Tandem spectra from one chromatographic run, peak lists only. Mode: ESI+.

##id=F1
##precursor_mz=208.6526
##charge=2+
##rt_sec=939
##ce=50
|m/z|abundance [%]|
|---:|---:|
|62.5349|6|
|70.0651|22|
|84.0809|16|
|99.0217|5|
|133.4650|6|
|181.0968|8|
|228.4069|100|
|228.4390|29|
|278.0148|6|

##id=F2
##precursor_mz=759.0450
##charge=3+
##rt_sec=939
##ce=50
|m/z|abundance [%]|
|---:|---:|
|228.4175|100|
|394.1910|15|
|755.8256|16|
|790.3412|15|
|882.9164|17|
|2086.8201|16|

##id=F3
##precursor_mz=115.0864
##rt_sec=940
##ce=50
|m/z|abundance [%]|
|---:|---:|
|70.0650|100|
|115.0865|10|

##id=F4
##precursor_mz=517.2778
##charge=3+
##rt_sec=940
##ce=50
|m/z|abundance [%]|
|---:|---:|
|184.3578|8|
|228.3947|12|
|228.4247|100|

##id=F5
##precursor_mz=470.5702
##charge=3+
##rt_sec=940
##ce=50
|m/z|abundance [%]|
|---:|---:|
|156.2095|4|
|189.8799|4|
|228.4175|100|
|248.5424|4|
|522.4736|4|
|611.8000|5|

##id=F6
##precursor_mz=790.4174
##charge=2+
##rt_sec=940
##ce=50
|m/z|abundance [%]|
|---:|---:|
|221.3756|26|
|228.3258|30|
|228.3969|100|
|228.4509|83|
|790.4156|53|
|1097.6300|32|

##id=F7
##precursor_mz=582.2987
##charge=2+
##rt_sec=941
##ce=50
|m/z|abundance [%]|
|---:|---:|
|127.0867|22|
|143.0813|30|
|155.0816|22|
|171.0769|33|
|197.1038|49|
|390.7046|23|
|582.2997|100|
|651.3226|21|
|683.3491|21|
|950.4655|32|

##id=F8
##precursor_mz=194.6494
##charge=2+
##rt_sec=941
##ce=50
|m/z|abundance [%]|
|---:|---:|
|56.0494|2|
|67.0544|1|
|69.0698|6|
|70.0651|1|
|84.0807|100|
|85.0843|2|
|86.0963|19|
|129.1020|7|
|163.1340|2|
|228.4237|2|

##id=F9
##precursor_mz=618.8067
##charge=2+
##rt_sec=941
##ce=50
|m/z|abundance [%]|
|---:|---:|
|197.1038|40|
|228.4024|47|
|228.4318|59|
|244.1304|33|
|268.5381|27|
|467.7052|26|
|618.8055|100|
|709.3316|25|
|1023.4865|30|

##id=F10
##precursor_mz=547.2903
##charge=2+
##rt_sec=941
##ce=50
|m/z|abundance [%]|
|---:|---:|
|167.1657|10|
|228.4175|100|
|255.7005|12|
|270.2250|10|
|609.3118|30|

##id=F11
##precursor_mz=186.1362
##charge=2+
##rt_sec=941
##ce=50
|m/z|abundance [%]|
|---:|---:|
|56.0494|4|
|67.0540|2|
|69.0698|7|
|84.0806|100|
|85.0839|2|
|86.0963|13|
|129.1018|5|
|147.1128|1|
|228.4258|2|
|243.1705|1|

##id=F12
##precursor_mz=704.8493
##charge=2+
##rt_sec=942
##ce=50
|m/z|abundance [%]|
|---:|---:|
|166.7440|4|
|228.3914|7|
|228.4175|100|
|423.9497|5|
|474.8737|5|
|619.5245|4|
|704.8552|22|
|980.1965|5|
|1310.2516|4|

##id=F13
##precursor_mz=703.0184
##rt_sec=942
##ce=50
|m/z|abundance [%]|
|---:|---:|
|84.0445|100|
|86.0601|87|
|127.0860|85|
|610.0714|80|

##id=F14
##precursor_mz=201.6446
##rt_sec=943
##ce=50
|m/z|abundance [%]|
|---:|---:|
|70.0652|62|
|72.0808|33|
|84.0805|100|
|175.1176|11|

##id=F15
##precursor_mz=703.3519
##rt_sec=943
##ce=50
|m/z|abundance [%]|
|---:|---:|
|82.2861|11|
|86.0600|12|
|102.1021|12|
|110.5478|11|
|154.1447|10|
|228.4029|100|
|228.4356|70|

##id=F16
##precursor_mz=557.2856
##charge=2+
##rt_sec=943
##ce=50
|m/z|abundance [%]|
|---:|---:|
|126.8168|10|
|127.3205|10|
|129.1018|14|
|156.4615|12|
|228.4032|100|
|228.4358|65|
|601.5283|13|
|974.6887|11|

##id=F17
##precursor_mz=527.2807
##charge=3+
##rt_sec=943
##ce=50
|m/z|abundance [%]|
|---:|---:|
|228.4072|100|
|230.5652|19|
|485.4204|18|
|548.7789|18|
|562.2970|17|
|937.4586|21|
|1230.3776|21|

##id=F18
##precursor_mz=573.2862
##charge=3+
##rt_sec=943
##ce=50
|m/z|abundance [%]|
|---:|---:|
|171.0779|44|
|228.4140|100|
|476.7661|43|
|616.1719|50|

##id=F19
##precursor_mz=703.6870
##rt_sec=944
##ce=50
|m/z|abundance [%]|
|---:|---:|
|200.2694|26|
|228.3846|82|
|228.4345|100|
|482.5131|25|
|659.4088|26|

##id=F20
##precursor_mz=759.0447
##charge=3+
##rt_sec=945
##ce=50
|m/z|abundance [%]|
|---:|---:|
|198.4600|7|
|228.4170|100|
|731.2147|8|
|735.5254|7|
|911.4433|14|
|988.9763|11|
|1011.8798|8|
|1243.6230|9|

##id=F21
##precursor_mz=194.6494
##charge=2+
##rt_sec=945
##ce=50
|m/z|abundance [%]|
|---:|---:|
|56.0494|3|
|67.0541|2|
|69.0698|8|
|70.0650|2|
|84.0807|100|
|85.0843|2|
|86.0963|17|
|129.1020|6|
|186.1369|2|
|228.4020|2|

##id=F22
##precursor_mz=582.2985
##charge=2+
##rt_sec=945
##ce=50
|m/z|abundance [%]|
|---:|---:|
|127.0868|20|
|143.0818|22|
|155.0813|18|
|171.0770|33|
|197.1037|48|
|390.7021|16|
|582.3005|100|
|651.3177|18|
|683.3490|18|
|950.4717|39|

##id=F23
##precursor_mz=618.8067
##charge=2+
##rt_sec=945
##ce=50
|m/z|abundance [%]|
|---:|---:|
|228.4173|100|
|257.7692|7|
|327.7210|8|
|412.0911|7|
|575.2100|7|

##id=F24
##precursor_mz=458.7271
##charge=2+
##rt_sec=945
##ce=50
|m/z|abundance [%]|
|---:|---:|
|98.1674|12|
|99.6361|12|
|129.1024|31|
|141.0653|14|
|183.0811|11|
|228.3990|57|
|228.4313|100|
|275.6591|13|
|431.6580|13|
|474.0061|12|

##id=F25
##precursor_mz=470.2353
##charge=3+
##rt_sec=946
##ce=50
|m/z|abundance [%]|
|---:|---:|
|156.8410|27|
|228.4005|77|
|228.4329|100|
|400.0437|27|
|412.1107|25|

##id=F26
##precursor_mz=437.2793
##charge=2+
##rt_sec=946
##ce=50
|m/z|abundance [%]|
|---:|---:|
|95.3805|8|
|122.6825|8|
|129.1024|16|
|202.0415|9|
|228.4058|100|
|228.4379|36|
|259.2923|8|
|325.2326|9|
|452.9696|8|
|563.6578|9|

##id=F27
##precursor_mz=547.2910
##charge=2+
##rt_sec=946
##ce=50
|m/z|abundance [%]|
|---:|---:|
|121.7471|7|
|228.4048|100|
|228.4372|45|
|254.8199|7|
|269.6189|8|
|331.8580|8|
|345.0036|7|
|373.3795|7|
|594.8416|9|
|978.1968|8|

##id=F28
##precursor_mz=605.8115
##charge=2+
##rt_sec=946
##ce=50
|m/z|abundance [%]|
|---:|---:|
|149.1834|27|
|169.0474|29|
|228.3766|59|
|228.3965|51|
|228.4333|100|
|317.5883|28|
|344.8647|26|
|686.8622|28|
|931.3326|27|
|941.3475|28|

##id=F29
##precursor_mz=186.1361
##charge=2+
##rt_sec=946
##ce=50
|m/z|abundance [%]|
|---:|---:|
|56.0493|4|
|67.0542|2|
|69.0698|7|
|84.0807|100|
|85.0840|2|
|86.0963|13|
|129.1020|4|
|147.1129|2|
|186.1353|1|
|228.4170|8|

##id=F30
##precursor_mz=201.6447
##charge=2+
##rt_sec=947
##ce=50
|m/z|abundance [%]|
|---:|---:|
|70.0652|54|
|72.0808|26|
|84.0807|100|
|85.0840|20|
|95.4532|11|
|142.3457|10|
|175.1194|17|
|228.4032|27|
|228.4328|19|
|264.0871|10|

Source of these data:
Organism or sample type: Escherichia coli
Mass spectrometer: Thermo Orbitrap Exploris 240
Material: culture supernatant
Strain: clinical isolate
Time: 4 h
Dose: 4x MIC
Study: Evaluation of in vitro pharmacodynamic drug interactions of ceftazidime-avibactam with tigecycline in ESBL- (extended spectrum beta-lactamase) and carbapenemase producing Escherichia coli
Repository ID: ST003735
